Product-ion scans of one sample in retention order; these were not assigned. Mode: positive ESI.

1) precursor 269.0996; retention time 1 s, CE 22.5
s, 50-100%: 269.0993 | w, 0-10%: 116.1437	241.0694	57.9020

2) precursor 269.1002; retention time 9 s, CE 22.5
s, 50-100%: 269.0992 | w, 0-10%: 116.1431	241.0679	244.7782	92.9094	65.0513	123.0798

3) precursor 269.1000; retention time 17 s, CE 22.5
s, 50-100%: 269.0992 | w, 0-10%: 116.1434	193.1791	170.1762	229.2601	88.0224	116.8826

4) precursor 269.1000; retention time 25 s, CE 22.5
s, 50-100%: 269.0992 | w, 0-10%: 116.1433	251.1989	241.0667	229.2069	126.1423	187.8731	208.1283

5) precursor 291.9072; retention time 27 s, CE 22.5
s, 50-100%: 268.8909 | m, 10-50%: 250.8802 | w, 0-10%: 282.9076	75.1094	146.0523	215.8367

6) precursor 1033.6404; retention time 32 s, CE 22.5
s, 50-100%: 1033.6364	1030.6604	441.2718	766.4865	960.6008	590.3719	789.6044	433.4807	485.3018 | m, 10-50%: 613.9218	415.2599	495.5340	422.2296

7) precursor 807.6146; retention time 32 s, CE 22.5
s, 50-100%: 767.4675	784.4905	441.2686	432.2779	459.2816	415.2529	546.3564	485.2960	617.3854	502.3210	634.4017	717.4608	591.3643	608.3882	679.4165	503.3049	437.2787	740.4673 | m, 10-50%: 564.3587

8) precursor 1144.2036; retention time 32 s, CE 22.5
s, 50-100%: 590.3707	1004.6072	1074.6614	441.2678	942.5748	529.3204	943.5757	502.3231	749.4597	1002.1516	459.2862	828.5248	898.5500	899.5621	792.5034	654.7159	588.3235	867.7865	485.3042	652.4089	678.4269 | m, 10-50%: 504.6239

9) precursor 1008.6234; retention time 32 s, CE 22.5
s, 50-100%: 441.2711	854.5402 | m, 10-50%: 616.7681	415.2537	529.3221	547.3383	485.2979	986.6234	810.5125	872.5323	898.5618	960.5911	784.4969	414.2698

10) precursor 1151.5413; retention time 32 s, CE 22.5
s, 50-100%: 441.2711	1030.6368	529.3260	1151.5511	1074.6709 | m, 10-50%: 810.5119	1075.6589	855.5198	1048.6604	485.2982	995.6247	458.2950	942.5938	749.4657	678.4276	1135.1901	1119.6921	1120.6879	459.2845	723.4584	1078.9204	1118.6852

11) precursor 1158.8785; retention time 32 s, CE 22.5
s, 50-100%: 441.2704	485.2981	1030.6382 | m, 10-50%: 1045.1289	573.3499	986.6083	1048.6439	1074.6715	443.2827	1158.8838	1118.6724	766.4767	529.3182	1075.6547	617.3750	1057.6350	1092.6699	1119.6995	414.2689	590.3761

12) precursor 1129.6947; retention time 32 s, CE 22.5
s, 50-100%: 485.2952	942.5880	617.3759	1048.6547	1074.6575	1118.6792	458.2965	529.3238	986.6136 | m, 10-50%: 573.3481	502.3259	1127.6986	1031.6443	916.5695	722.4547	810.5135	441.2711	1030.6371	678.4323	811.4944	767.4658	1092.6792

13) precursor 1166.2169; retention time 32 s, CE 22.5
s, 50-100%: 661.4069	986.6105	942.5790	485.2971	529.3260	1031.6387 | m, 10-50%: 1004.6224	960.5909	987.6068	1136.6986	898.5550	1030.6409	943.5823	1092.6819	811.5026	458.3020	678.4271	899.5477	441.2697	608.3891	573.3488	916.5630

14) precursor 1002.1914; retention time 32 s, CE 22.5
s, 50-100%: 485.2978	441.2710	899.5605 | m, 10-50%: 415.2549	610.7521	547.3406	458.2962	828.5251	898.5660	986.6165	855.5278	916.5569	459.2837	679.4216	767.4728	722.4536	943.5856	503.3108

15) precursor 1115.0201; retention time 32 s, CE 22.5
s, 50-100%: 898.5613	415.2585	546.3461	872.5430	1030.6335	854.5372	1092.6770	485.2971	441.2718	617.3767	529.3245	414.2713	502.3252 | m, 10-50%: 590.3752	679.4197	678.4216	1048.6597	1075.6599	811.5059	766.4874	960.5957	573.3499

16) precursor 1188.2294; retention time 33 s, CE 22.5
s, 50-100%: 1188.2313	1030.6512 | m, 10-50%: 1075.6649	441.2696	1163.7247	590.3767	485.2986	1118.6892	529.3245	828.5215	1031.6350	943.5872	1018.1440	705.4343	873.5535	1000.5501	855.5313	1180.7375	1093.6842	617.3787	659.3933	415.2491

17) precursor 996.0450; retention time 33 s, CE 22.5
s, 50-100%: 441.2709	485.2968	529.3230	986.6146	942.5912	767.4739	943.5814	415.2553	916.5723	573.3508 | m, 10-50%: 459.2827	960.5939	723.4515	766.4883	546.3489	899.5505	828.5170	503.3074	678.4307	590.3777	635.3912

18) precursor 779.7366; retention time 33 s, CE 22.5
s, 50-100%: 723.4438	459.2822	415.2543	441.2717	503.3109	767.4678 | m, 10-50%: 635.3849	485.2974	591.3616	766.4786	442.2761	608.3842	694.4271	529.3221	547.3334	458.2961	650.3998	722.4506	679.4132	652.4247

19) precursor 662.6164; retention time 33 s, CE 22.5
s, 50-100%: 503.3055	459.2790	547.3330	591.3652	415.2564	635.3884 | m, 10-50%: 652.4123	520.3346	564.3588	485.2962	608.3829	590.3731	441.2721	606.3729	439.2540

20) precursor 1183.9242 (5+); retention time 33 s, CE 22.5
s, 50-100%: 441.2712	1409.8545 | m, 10-50%: 1206.7389	898.5624	1458.4070	1312.8047	5444.7461	1250.7551	1400.8439	529.3210	1974.2322	1251.7562	1295.7938	1031.6411	1119.6777	573.3447	1180.9469	1180.7137	617.3747	1163.7375	1162.7268	1488.8995

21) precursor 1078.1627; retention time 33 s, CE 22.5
s, 50-100%: 441.2685	1030.6403	986.6096	1031.6317	485.2986	573.3502	1075.6631	1074.6630	1004.6215	942.5873	529.3237	661.4026	898.5551	987.6066	617.3804	872.5392	678.4293	415.2560	414.2699	855.5284 | m, 10-50%: 766.4829

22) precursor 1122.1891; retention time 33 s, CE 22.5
s, 50-100%: 1074.6631	441.2695	573.3489	529.3239	1030.6390	986.6127	1118.6820	547.3409	766.4862	987.6133	503.3127 | m, 10-50%: 1075.6619	1119.6880	854.5365	1048.6493	1031.6287	943.5772	942.5812	1092.6796	502.3195	916.5732

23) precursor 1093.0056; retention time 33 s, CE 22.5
s, 50-100%: 441.2710	1075.6611	590.3768	485.2967	986.6126	529.3229	1031.6313	573.3527	1074.6620	1048.6517	722.4554	898.5572	899.5558 | m, 10-50%: 546.3477	854.5341	415.2565	634.4012	1030.6334	766.4813	1004.6187	810.5068	547.3391

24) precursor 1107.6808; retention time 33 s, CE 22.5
s, 50-100%: 441.2695	1031.6344	1107.6843	1004.6208	854.5380	1030.6362	899.5587	942.5875	634.4006	986.6171	943.5790	1048.6482	1074.6648	1075.6626	678.4316	485.2988	661.4011	872.5434	573.3524	414.2702	458.2965	723.4535

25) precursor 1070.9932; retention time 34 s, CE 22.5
s, 50-100%: 485.2955	441.2706	1030.6344	942.5832	1048.6432	1031.6312	855.5294	899.5522	1004.6229	987.6086	529.3226	414.2715	634.4019	960.5933	810.5080	740.4653	943.5825	617.3765	661.4030

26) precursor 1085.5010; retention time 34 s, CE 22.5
s, 50-100%: 1085.5118	441.2709	1030.6272	1074.6625	986.6099 | m, 10-50%: 943.5818	502.3245	485.2956	722.4560	767.4724	1004.6259	573.3502	872.5441	459.2859	810.5052	458.2960	414.2708	1048.6547	960.5970	415.2546	546.3502	529.3290

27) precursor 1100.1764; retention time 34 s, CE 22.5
s, 50-100%: 441.2675	1048.6554	1074.6595	485.2975	942.5961	678.4270	898.5587	960.6005	1092.6724	529.3246	573.3535	828.5190	986.6107	502.3236	854.5278	1031.6349	459.2828	1075.6544	943.5864	661.4012	546.3492	722.4547

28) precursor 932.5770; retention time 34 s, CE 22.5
s, 50-100%: 441.2674	415.2525	855.5244	899.5521	459.2833	872.5476	502.3216	828.5139	546.3508	485.2954	503.3115	722.4559	916.5625	634.4019	767.4796	547.3367	784.4948	898.5570	635.3911	810.5107

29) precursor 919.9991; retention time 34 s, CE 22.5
s, 50-100%: 441.2674	415.2517	485.2957	767.4736	898.5621	855.5326	916.5656	591.3628	503.3111	529.3251	811.4965	661.4068	573.3500	617.3766 | m, 10-50%: 459.2834	547.3362	546.3481	723.4404	784.4917	854.5388	678.4283	766.4821

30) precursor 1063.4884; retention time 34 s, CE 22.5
s, 50-100%: 1063.4908	943.5786	441.2714	485.2993	1030.6403	854.5349	986.6096	573.3516 | m, 10-50%: 1004.6191	810.5085	529.3240	872.5510	617.3796	503.3096	942.5894	766.4849	767.4739	459.2846	855.5344	634.4065	916.5663	828.5182

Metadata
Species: Homo sapiens
MS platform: Thermo Q Exactive Orbitrap
This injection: time: 24 h; strain: HepG2; treatment: desaturase inhibitor; material: HepG2 cells; method: Reversed phase; Acquity CSH C18 (100 x 2.1mm, 1.7um); variable: SDC_i
Data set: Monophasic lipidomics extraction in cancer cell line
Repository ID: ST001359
